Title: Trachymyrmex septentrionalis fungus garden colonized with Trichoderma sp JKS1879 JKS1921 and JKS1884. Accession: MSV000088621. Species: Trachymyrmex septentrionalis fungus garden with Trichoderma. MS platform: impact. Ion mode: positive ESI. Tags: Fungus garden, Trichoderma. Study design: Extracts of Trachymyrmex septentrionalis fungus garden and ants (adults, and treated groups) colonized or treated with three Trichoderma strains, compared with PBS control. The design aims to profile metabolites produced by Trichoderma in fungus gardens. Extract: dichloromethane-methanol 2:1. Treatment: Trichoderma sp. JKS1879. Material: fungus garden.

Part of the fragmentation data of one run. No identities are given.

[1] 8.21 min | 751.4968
• 209.1156[9]
• 269.1362[19]
• 270.1395[3]
• 319.2237[5]
• 395.2392[27]
• 396.2431[5]
• 455.2600[38]
• 456.2661[9]
• 505.3499[19]
• 506.3537[7]
• 581.3658[4]
• 641.3883[21]
• 642.3892[9]
• 691.4761[5]
• 692.4817[2]
• 732.5780[5]
• 733.5806[3]
• 751.4972[100]

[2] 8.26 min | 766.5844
• 236.1507[68]
• 280.2647[18]
• 282.1814[17]
• 470.3465[19]
• 472.3614[59]
• 473.3666[18]
• 474.3771[17]
• 486.3436[33]
• 498.3794[31]
• 512.3578[26]
• 664.4799[56]
• 665.4835[28]
• 732.5781[100]
• 733.5798[51]
• 748.5729[94]
• 749.5767[51]
• 750.5852[35]
• 766.5812[19]

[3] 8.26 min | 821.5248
• 169.1251[21]
• 212.1668[22]
• 255.1703[23]
• 269.1865[30]
• 270.1470[21]
• 270.2190[24]
• 340.2599[28]
• 354.2379[45]
• 355.1967[41]
• 356.1939[20]
• 368.2533[82]
• 439.2900[50]
• 440.2519[21]
• 453.3063[100]
• 454.3095[31]
• 568.3806[45]
• 751.4741[38]
• 821.5256[33]

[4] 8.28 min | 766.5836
• 236.1502[66]
• 454.3524[18]
• 472.3624[97]
• 473.3668[28]
• 474.3766[21]
• 486.3430[14]
• 498.3790[18]
• 512.3574[33]
• 513.3623[15]
• 664.4771[26]
• 678.4922[19]
• 732.5792[100]
• 733.5817[48]
• 734.5832[13]
• 748.5741[97]
• 749.5746[47]
• 750.5896[32]
• 766.5809[16]

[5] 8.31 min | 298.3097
• 95.0958[5]
• 126.9724[3]
• 133.1084[3]
• 137.1277[4]
• 158.1619[5]
• 161.0514[5]
• 172.1198[4]
• 183.0794[3]
• 221.1276[4]
• 228.2384[4]
• 272.0992[3]
• 275.2031[3]
• 278.2766[3]
• 282.2526[6]
• 298.3087[100]

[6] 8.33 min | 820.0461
• 184.0749[40]
• 212.1654[24]
• 269.1858[35]
• 270.2175[19]
• 286.2375[11]
• 340.2592[23]
• 355.1970[14]
• 368.2535[93]
• 369.2569[21]
• 453.3062[100]
• 454.3099[25]
• 469.2766[15]
• 567.3492[13]
• 568.3801[36]
• 569.3813[14]
• 666.4160[16]
• 751.4744[24]
• 752.4775[10]

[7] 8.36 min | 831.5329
• 199.1084[19]
• 226.1805[18]
• 269.1888[21]
• 270.1445[43]
• 282.1828[22]
• 283.2005[22]
• 355.1979[100]
• 356.1993[17]
• 368.2532[54]
• 382.2712[39]
• 383.2738[18]
• 440.2488[61]
• 453.3076[48]
• 467.3231[36]
• 468.3259[20]
• 653.3640[20]
• 697.4266[22]
• 751.4767[25]

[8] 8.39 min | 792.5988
• 184.0752[18]
• 236.1498[57]
• 480.3684[18]
• 494.3469[17]
• 496.3620[25]
• 498.3776[64]
• 499.3823[20]
• 512.3572[61]
• 513.3610[19]
• 663.5064[16]
• 704.5105[27]
• 758.5941[88]
• 759.5971[46]
• 760.6021[12]
• 774.5885[100]
• 775.5916[52]
• 776.5957[15]
• 792.5995[13]

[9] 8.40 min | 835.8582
• 187.1349[11]
• 199.1092[12]
• 270.1440[48]
• 282.1822[14]
• 299.1696[9]
• 355.1960[100]
• 356.1996[18]
• 368.2545[10]
• 382.2682[19]
• 399.2595[15]
• 440.2491[54]
• 441.2502[13]
• 467.3232[15]
• 653.3596[17]
• 697.4263[20]
• 738.4144[15]
• 750.4878[15]
• 782.4790[14]

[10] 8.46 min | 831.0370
• 127.1154[10]
• 212.1650[22]
• 269.1862[36]
• 340.2588[23]
• 355.1966[9]
• 368.2536[92]
• 369.2565[19]
• 453.3065[100]
• 454.3106[27]
• 510.3275[7]
• 521.8355[70]
• 522.3372[46]
• 522.8375[15]
• 567.3505[12]
• 666.4183[18]
• 751.4718[27]
• 752.4735[12]
• 776.4921[10]

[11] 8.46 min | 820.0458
• 184.0748[13]
• 187.1337[11]
• 212.1654[24]
• 269.1861[32]
• 270.2176[19]
• 286.2380[13]
• 340.2588[23]
• 368.2530[87]
• 369.2564[17]
• 453.3062[100]
• 454.3097[28]
• 469.2757[16]
• 567.3479[15]
• 568.3793[40]
• 569.3801[12]
• 666.4172[16]
• 751.4741[23]
• 752.4754[11]

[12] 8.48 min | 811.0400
• 268.2278[21]
• 269.1864[34]
• 270.2177[37]
• 286.2372[19]
• 340.2594[23]
• 368.2532[94]
• 369.2574[20]
• 453.3058[100]
• 454.3108[25]
• 567.3527[29]
• 568.3735[16]
• 666.4197[32]
• 667.4183[16]
• 751.4702[29]
• 789.5143[24]
• 790.5154[23]
• 807.5266[37]
• 808.5267[34]

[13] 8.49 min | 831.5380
• 127.1150[12]
• 187.1335[14]
• 212.1669[28]
• 242.1507[12]
• 269.1858[35]
• 270.1451[23]
• 340.2574[19]
• 355.1969[43]
• 368.2535[93]
• 369.2588[23]
• 440.2490[35]
• 453.3061[100]
• 454.3088[21]
• 521.8347[19]
• 567.3513[11]
• 666.4175[15]
• 697.4284[11]
• 751.4711[29]

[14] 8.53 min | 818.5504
• 184.0753[27]
• 226.1822[29]
• 268.2287[20]
• 270.2176[47]
• 283.2021[48]
• 286.2386[32]
• 354.2750[23]
• 368.2523[27]
• 382.2696[87]
• 383.2737[20]
• 453.3062[26]
• 467.3223[100]
• 468.3264[26]
• 469.2754[17]
• 568.3796[21]
• 581.3660[24]
• 680.4359[17]
• 765.4929[21]

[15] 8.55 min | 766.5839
• 236.1493[54]
• 243.2115[18]
• 261.2217[44]
• 262.2256[9]
• 313.2729[61]
• 314.2761[12]
• 335.2570[39]
• 456.3649[19]
• 474.3784[100]
• 475.3814[27]
• 510.3425[20]
• 528.3889[10]
• 730.5627[11]
• 732.5778[48]
• 733.5773[24]
• 748.5732[63]
• 749.5778[32]
• 766.5841[14]

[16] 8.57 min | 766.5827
• 236.1494[51]
• 261.2198[8]
• 313.2732[16]
• 335.2576[10]
• 456.3680[17]
• 474.3768[100]
• 475.3803[19]
• 510.3403[18]
• 528.3894[9]
• 640.4769[9]
• 680.5127[11]
• 720.5419[10]
• 732.5779[41]
• 733.5794[22]
• 748.5724[54]
• 749.5754[22]
• 750.5806[9]
• 766.5812[11]

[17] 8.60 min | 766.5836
• 184.0743[9]
• 236.1488[55]
• 456.3648[16]
• 474.3774[100]
• 475.3805[28]
• 492.3295[8]
• 510.3425[18]
• 640.4774[16]
• 641.4868[8]
• 680.5136[10]
• 720.5424[12]
• 730.5629[8]
• 732.5753[46]
• 733.5826[23]
• 748.5760[59]
• 749.5756[26]
• 750.5820[8]
• 766.5816[13]

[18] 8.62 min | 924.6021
• 169.1237[19]
• 212.1651[11]
• 269.1862[20]
• 340.2608[17]
• 355.1946[8]
• 368.2532[72]
• 369.2563[19]
• 453.3060[100]
• 454.3120[29]
• 510.3284[12]
• 521.8306[9]
• 567.3525[18]
• 568.3602[10]
• 666.4189[30]
• 667.4269[10]
• 751.4680[37]
• 752.4754[19]
• 922.0092[16]

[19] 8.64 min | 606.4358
• 189.1317[7]
• 217.1233[5]
• 258.1500[11]
• 267.2704[6]
• 276.1582[34]
• 277.1657[8]
• 280.1547[6]
• 296.3291[5]
• 304.1548[28]
• 305.1547[6]
• 322.1646[100]
• 323.1687[24]
• 323.3266[6]
• 352.3905[9]
• 388.2826[6]
• 434.2854[20]
• 435.2932[5]
• 606.4360[5]

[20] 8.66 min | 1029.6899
• 269.1860[23]
• 368.2523[38]
• 369.2577[23]
• 453.3066[50]
• 573.3518[22]
• 627.3874[21]
• 629.3644[29]
• 630.3740[22]
• 643.3884[23]
• 741.4577[26]
• 751.4628[24]
• 755.4658[38]
• 781.4844[23]
• 813.4841[28]
• 901.5677[34]
• 941.6036[65]
• 942.6059[36]
• 1029.6855[100]

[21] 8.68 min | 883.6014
• 212.1650[16]
• 269.1860[20]
• 270.2173[20]
• 286.2374[12]
• 340.2581[16]
• 368.2534[66]
• 369.2568[15]
• 453.3061[100]
• 454.3097[29]
• 469.2755[12]
• 567.3497[14]
• 568.3792[29]
• 569.3839[11]
• 666.4187[20]
• 667.4208[8]
• 751.4727[32]
• 752.4755[15]
• 754.5070[8]

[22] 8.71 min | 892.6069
• 127.1156[8]
• 212.1660[15]
• 269.1858[13]
• 270.2181[17]
• 286.2373[10]
• 340.2599[13]
• 368.2527[57]
• 369.2568[13]
• 453.3051[100]
• 454.3094[31]
• 469.2739[12]
• 567.3491[11]
• 568.3794[30]
• 569.3830[12]
• 666.4202[15]
• 751.4727[23]
• 752.4737[12]
• 754.5051[10]

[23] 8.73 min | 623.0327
• 287.9471[5]
• 289.9424[7]
• 329.9576[5]
• 331.9546[9]
• 351.9596[7]
• 353.9558[4]
• 393.9688[22]
• 413.9761[15]
• 415.9720[14]
• 455.9875[20]
• 457.9832[5]
• 475.9941[20]
• 477.9901[37]
• 540.0066[100]
• 541.0089[13]
• 558.0159[31]
• 620.7044[17]
• 623.0327[93]

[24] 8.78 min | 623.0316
• 289.9422[6]
• 331.9532[10]
• 351.9598[8]
• 373.9650[4]
• 393.9696[17]
• 395.9625[4]
• 413.9761[14]
• 415.9706[13]
• 455.9879[19]
• 457.9835[6]
• 475.9939[22]
• 477.9883[41]
• 478.9883[5]
• 540.0060[100]
• 541.0079[12]
• 558.0156[31]
• 620.7060[20]
• 623.0319[92]

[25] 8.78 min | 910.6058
• 169.1254[22]
• 226.1806[29]
• 269.1873[19]
• 270.2168[28]
• 283.2019[25]
• 355.1963[19]
• 368.2533[58]
• 382.2683[67]
• 453.3063[92]
• 454.3105[23]
• 467.3213[100]
• 468.3248[32]
• 568.3810[27]
• 581.3620[22]
• 666.4165[21]
• 680.4327[30]
• 751.4742[41]
• 765.4886[39]

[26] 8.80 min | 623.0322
• 269.9386[4]
• 289.9428[5]
• 331.9526[11]
• 351.9601[8]
• 353.9537[5]
• 393.9690[21]
• 395.9671[4]
• 413.9756[13]
• 415.9738[13]
• 455.9865[18]
• 457.9835[6]
• 475.9945[19]
• 477.9885[36]
• 540.0067[95]
• 541.0074[11]
• 558.0164[32]
• 620.7063[18]
• 623.0325[100]

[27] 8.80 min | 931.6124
• 169.1242[19]
• 226.1818[25]
• 283.2024[26]
• 354.2721[12]
• 354.4096[22]
• 368.2519[23]
• 382.2701[61]
• 383.2696[21]
• 453.3070[34]
• 455.2603[10]
• 467.3224[100]
• 468.3270[31]
• 581.3661[18]
• 680.4357[26]
• 681.4378[12]
• 751.4731[19]
• 765.4904[35]
• 766.4921[15]

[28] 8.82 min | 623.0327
• 289.9443[7]
• 291.9363[4]
• 331.9543[11]
• 351.9605[6]
• 353.9544[5]
• 373.9657[5]
• 393.9698[21]
• 413.9758[16]
• 415.9704[18]
• 455.9868[19]
• 457.9825[5]
• 475.9929[21]
• 477.9890[37]
• 540.0060[98]
• 541.0078[10]
• 558.0171[29]
• 620.7056[18]
• 623.0328[100]

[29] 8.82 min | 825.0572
• 212.1659[18]
• 268.2260[24]
• 269.1858[34]
• 270.2175[47]
• 286.2382[20]
• 299.1709[13]
• 340.2576[26]
• 368.2538[81]
• 369.2570[22]
• 453.3086[100]
• 454.3090[29]
• 454.3505[13]
• 469.2784[13]
• 567.3471[34]
• 568.3755[15]
• 666.4133[31]
• 751.4755[25]
• 752.4777[13]

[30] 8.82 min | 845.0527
• 127.1159[13]
• 187.1365[13]
• 212.1658[27]
• 242.1526[8]
• 269.1857[38]
• 340.2568[22]
• 341.2606[9]
• 368.2534[98]
• 369.2542[25]
• 453.3062[100]
• 454.3107[26]
• 483.2899[8]
• 521.8351[16]
• 522.3386[8]
• 567.3492[10]
• 666.4210[14]
• 751.4711[20]
• 752.4778[8]

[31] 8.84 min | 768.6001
• 184.0740[9]
• 236.1506[56]
• 456.3698[18]
• 474.3768[100]
• 475.3790[28]
• 494.3464[13]
• 496.3634[14]
• 512.3619[21]
• 528.3854[11]
• 680.5096[18]
• 732.5778[16]
• 734.5957[65]
• 735.5938[38]
• 736.6000[9]
• 750.5861[73]
• 751.5886[43]
• 752.5959[9]
• 768.6017[10]

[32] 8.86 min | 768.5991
• 236.1497[49]
• 456.3673[16]
• 474.3777[100]
• 475.3808[27]
• 494.3476[10]
• 496.3618[8]
• 512.3588[19]
• 528.3887[8]
• 639.5037[8]
• 680.5095[22]
• 681.5134[9]
• 732.5778[11]
• 734.5927[69]
• 735.5969[34]
• 750.5879[76]
• 751.5931[38]
• 752.5944[11]
• 768.5980[9]

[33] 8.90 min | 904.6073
• 212.1660[10]
• 268.2277[14]
• 269.1858[19]
• 270.2170[27]
• 286.2370[21]
• 340.2579[14]
• 368.2530[66]
• 369.2560[17]
• 453.3058[100]
• 454.3087[27]
• 469.2768[8]
• 510.3274[13]
• 567.3492[29]
• 568.3664[12]
• 666.4184[36]
• 667.4233[14]
• 751.4727[44]
• 752.4744[20]

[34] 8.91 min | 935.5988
• 169.1254[15]
• 269.1888[19]
• 270.2178[16]
• 340.2564[18]
• 368.2521[73]
• 369.2557[13]
• 382.2669[28]
• 453.3064[100]
• 454.3080[30]
• 467.3250[35]
• 510.3256[20]
• 567.3525[27]
• 568.3826[20]
• 666.4193[39]
• 751.4740[57]
• 752.4757[37]
• 765.4933[13]
• 935.5918[65]

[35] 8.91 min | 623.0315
• 287.9461[5]
• 289.9428[9]
• 331.9530[14]
• 351.9582[8]
• 353.9552[6]
• 393.9701[21]
• 395.9675[5]
• 413.9763[13]
• 415.9709[13]
• 455.9851[16]
• 457.9837[5]
• 475.9920[20]
• 477.9886[39]
• 540.0055[95]
• 541.0073[11]
• 558.0147[29]
• 620.7046[41]
• 623.0317[100]

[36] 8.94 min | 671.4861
• 131.0879[5]
• 153.0573[5]
• 207.0983[11]
• 209.1124[4]
• 263.1252[16]
• 303.2283[4]
• 337.2798[7]
• 339.2889[5]
• 359.2513[5]
• 431.2800[8]
• 542.3942[4]
• 543.3647[100]
• 544.3669[40]
• 545.3699[7]
• 583.3956[10]
• 653.4750[4]
• 669.4932[4]
• 671.4783[5]

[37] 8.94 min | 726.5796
• 158.0832[12]
• 176.0945[7]
• 194.1047[20]
• 236.1488[15]
• 340.2846[12]
• 362.2658[8]
• 391.2615[9]
• 432.3316[10]
• 452.3411[6]
• 454.3135[4]
• 470.3458[18]
• 471.3480[5]
• 474.3780[41]
• 475.3806[13]
• 589.5589[4]
• 708.5787[100]
• 709.5811[46]
• 710.5833[13]

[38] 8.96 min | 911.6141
• 226.1800[18]
• 268.2287[14]
• 270.2180[30]
• 283.2013[24]
• 286.2365[15]
• 354.2761[15]
• 382.2691[58]
• 383.2733[15]
• 453.3065[13]
• 467.3218[100]
• 468.3247[30]
• 524.3419[14]
• 568.3823[14]
• 581.3652[25]
• 680.4362[34]
• 681.4347[13]
• 765.4877[47]
• 766.4923[22]

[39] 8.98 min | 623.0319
• 289.9419[5]
• 290.9272[4]
• 331.9543[10]
• 333.9500[5]
• 351.9571[6]
• 353.9556[4]
• 393.9688[18]
• 413.9786[14]
• 415.9699[15]
• 455.9850[20]
• 457.9830[6]
• 475.9929[19]
• 477.9894[38]
• 540.0058[100]
• 541.0084[13]
• 558.0170[32]
• 620.7045[41]
• 623.0316[87]

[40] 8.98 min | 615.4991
• 95.0920[14]
• 109.1067[8]
• 119.0879[17]
• 121.1044[10]
• 133.1044[17]
• 135.1242[14]
• 147.1224[13]
• 149.1329[14]
• 173.1357[10]
• 175.1478[14]
• 189.1641[18]
• 259.2030[8]
• 261.2220[12]
• 287.2397[10]
• 291.2300[11]
• 523.4415[11]
• 597.4793[10]
• 615.5001[100]

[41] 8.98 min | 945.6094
• 212.1648[14]
• 269.1863[19]
• 270.1448[6]
• 340.2589[14]
• 355.1969[11]
• 368.2550[68]
• 369.2557[14]
• 440.2550[12]
• 453.3065[100]
• 454.3098[29]
• 510.3306[14]
• 521.8371[6]
• 567.3511[22]
• 568.3532[6]
• 666.4189[28]
• 667.4235[10]
• 751.4722[51]
• 752.4773[24]

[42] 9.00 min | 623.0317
• 269.9365[6]
• 289.9421[7]
• 331.9543[12]
• 351.9594[6]
• 352.9436[5]
• 373.9652[5]
• 393.9692[23]
• 413.9766[16]
• 415.9730[15]
• 455.9879[19]
• 457.9835[6]
• 475.9932[23]
• 477.9887[39]
• 540.0056[100]
• 541.0068[10]
• 558.0164[31]
• 620.7058[43]
• 623.0320[96]

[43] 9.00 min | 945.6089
• 187.1361[11]
• 269.1834[21]
• 270.1437[17]
• 340.2609[12]
• 355.1962[33]
• 368.2521[77]
• 369.2560[18]
• 440.2487[32]
• 453.3059[100]
• 454.3086[39]
• 510.3277[11]
• 567.3515[26]
• 653.3564[10]
• 666.4169[40]
• 667.4196[12]
• 738.4176[10]
• 751.4715[53]
• 752.4724[32]

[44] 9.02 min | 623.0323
• 289.9429[5]
• 329.9600[5]
• 331.9535[10]
• 351.9592[7]
• 373.9630[5]
• 393.9692[22]
• 413.9746[14]
• 415.9700[12]
• 455.9881[21]
• 457.9848[5]
• 475.9926[20]
• 477.9886[37]
• 540.0058[100]
• 541.0093[13]
• 558.0152[28]
• 559.0209[4]
• 620.7070[44]
• 623.0323[90]

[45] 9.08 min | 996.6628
• 127.1157[10]
• 169.1232[12]
• 212.1658[17]
• 269.1859[16]
• 270.2165[12]
• 340.2575[15]
• 368.2534[65]
• 369.2574[11]
• 453.3055[100]
• 454.3074[31]
• 510.3325[10]
• 567.3546[16]
• 568.3774[16]
• 666.4156[32]
• 667.4208[12]
• 751.4688[54]
• 752.4709[22]
• 765.4884[10]

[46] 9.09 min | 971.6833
• 127.1152[15]
• 199.1091[23]
• 269.1820[17]
• 270.1457[69]
• 271.1458[18]
• 282.1798[21]
• 299.1665[17]
• 335.2202[17]
• 355.1968[100]
• 356.2010[29]
• 368.2539[18]
• 384.2281[15]
• 399.2586[25]
• 440.2499[76]
• 653.3664[25]
• 697.4205[15]
• 883.5903[16]
• 971.6747[37]

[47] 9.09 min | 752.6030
• 236.1499[26]
• 237.1500[3]
• 276.2679[8]
• 280.2580[4]
• 456.3625[7]
• 474.3781[56]
• 475.3798[10]
• 494.3427[4]
• 496.3640[16]
• 497.3652[4]
• 512.3566[5]
• 732.5788[4]
• 733.5788[4]
• 734.5924[100]
• 735.5973[47]
• 736.5961[14]
• 750.5871[19]
• 752.5930[5]

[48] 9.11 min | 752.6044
• 236.1486[18]
• 276.2677[8]
• 280.2614[2]
• 456.3633[7]
• 470.3521[3]
• 474.3770[48]
• 475.3813[16]
• 478.3508[4]
• 494.3470[3]
• 496.3612[14]
• 497.3689[4]
• 732.5798[4]
• 733.5711[3]
• 734.5923[100]
• 735.5961[50]
• 736.6032[13]
• 750.5871[16]
• 752.5974[5]

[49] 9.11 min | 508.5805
• 95.0901[1]
• 107.0907[1]
• 109.1071[1]
• 111.0853[1]
• 118.0714[1]
• 133.1024[1]
• 149.1349[2]
• 150.1281[1]
• 151.1502[1]
• 195.1395[2]
• 256.3033[1]
• 257.2999[1]
• 284.3302[2]
• 285.3336[1]
• 338.3746[3]
• 356.3885[19]
• 357.3869[2]
• 508.5805[100]

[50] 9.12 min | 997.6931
• 212.1649[24]
• 269.1854[44]
• 270.2177[33]
• 335.2178[24]
• 340.2557[29]
• 368.2536[100]
• 453.3086[97]
• 454.3087[24]
• 567.3516[29]
• 666.4168[27]
• 669.3978[24]
• 725.4830[23]
• 751.4855[27]
• 821.5192[40]
• 891.5986[30]
• 909.6027[53]
• 910.6158[35]
• 997.6934[21]

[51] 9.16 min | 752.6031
• 144.1053[3]
• 236.1512[15]
• 456.3690[7]
• 474.3769[48]
• 475.3799[11]
• 476.3800[2]
• 478.3531[4]
• 496.3626[18]
• 497.3644[5]
• 732.5822[2]
• 734.5931[100]
• 735.5971[47]
• 736.5990[13]
• 737.5906[2]
• 750.5922[6]
• 752.5984[4]

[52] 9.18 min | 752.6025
• 162.1135[2]
• 236.1490[16]
• 336.1443[2]
• 456.3643[7]
• 457.3696[2]
• 474.3757[45]
• 475.3799[10]
• 476.3831[3]
• 478.3537[3]
• 496.3610[17]
• 497.3645[5]
• 734.5913[100]
• 735.5952[49]
• 736.5964[12]
• 737.6054[2]
• 750.5827[8]
• 752.5970[2]

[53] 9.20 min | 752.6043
• 144.1042[2]
• 236.1507[11]
• 456.3681[7]
• 474.3774[40]
• 475.3811[11]
• 478.3473[4]
• 496.3625[19]
• 497.3653[4]
• 734.5935[100]
• 735.5969[47]
• 736.5994[14]
• 750.5857[5]
• 752.6017[2]

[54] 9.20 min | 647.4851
• 190.1261[7]
• 207.1000[11]
• 245.1197[11]
• 263.1272[18]
• 276.1612[5]
• 286.1443[21]
• 304.1545[11]
• 305.1611[4]
• 322.1632[12]
• 335.1491[5]
• 350.1595[5]
• 378.2255[7]
• 434.2856[7]
• 490.3560[7]
• 519.3633[100]
• 520.3705[36]
• 521.3727[5]
• 559.3905[8]

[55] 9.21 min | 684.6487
• 252.2708[9]
• 254.2801[3]
• 264.2678[49]
• 265.2531[18]
• 266.2559[4]
• 270.2759[8]
• 282.2774[100]
• 283.2807[21]
• 300.2888[47]
• 301.2915[8]
• 318.3000[9]
• 384.3780[5]
• 648.6290[12]
• 649.6309[5]
• 666.6385[34]
• 667.6439[20]
• 668.6533[4]
• 684.6508[4]

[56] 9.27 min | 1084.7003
• 282.1829[20]
• 355.1950[30]
• 395.2687[12]
• 440.2487[57]
• 453.3049[13]
• 523.3238[13]
• 653.3588[29]
• 654.3629[18]
• 738.4146[76]
• 739.4211[33]
• 851.4993[37]
• 852.5020[12]
• 938.5276[16]
• 1030.7313[29]
• 1031.7151[100]
• 1032.7256[46]
• 1033.6111[12]
• 1033.7238[19]

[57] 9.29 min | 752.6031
• 236.1496[11]
• 456.3653[5]
• 474.3777[38]
• 475.3800[10]
• 478.3506[3]
• 496.3623[15]
• 497.3664[5]
• 734.5929[100]
• 735.5959[48]
• 736.5992[13]
• 750.5875[2]

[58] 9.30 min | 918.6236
• 187.1346[10]
• 268.2278[12]
• 269.1854[10]
• 270.2187[28]
• 286.2370[19]
• 340.2588[10]
• 368.2500[50]
• 369.2552[10]
• 453.3056[100]
• 454.3095[18]
• 456.3384[11]
• 510.3235[13]
• 540.3195[11]
• 567.3463[20]
• 666.4171[24]
• 667.4188[16]
• 751.4682[40]
• 752.4707[16]

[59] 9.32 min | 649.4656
• 149.0680[9]
• 195.0676[13]
• 211.0600[9]
• 213.0766[83]
• 231.0844[9]
• 305.1718[10]
• 365.1888[8]
• 423.1955[16]
• 477.3207[19]
• 519.3604[9]
• 535.3243[21]
• 537.3432[20]
• 589.4440[30]
• 590.4508[9]
• 646.7213[7]
• 647.4465[46]
• 647.7234[8]
• 649.4609[100]

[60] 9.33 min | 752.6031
• 236.1498[13]
• 456.3670[5]
• 474.3782[40]
• 475.3822[9]
• 476.3843[2]
• 478.3530[3]
• 496.3632[14]
• 497.3665[5]
• 734.5938[100]
• 735.5973[50]
• 736.6006[13]
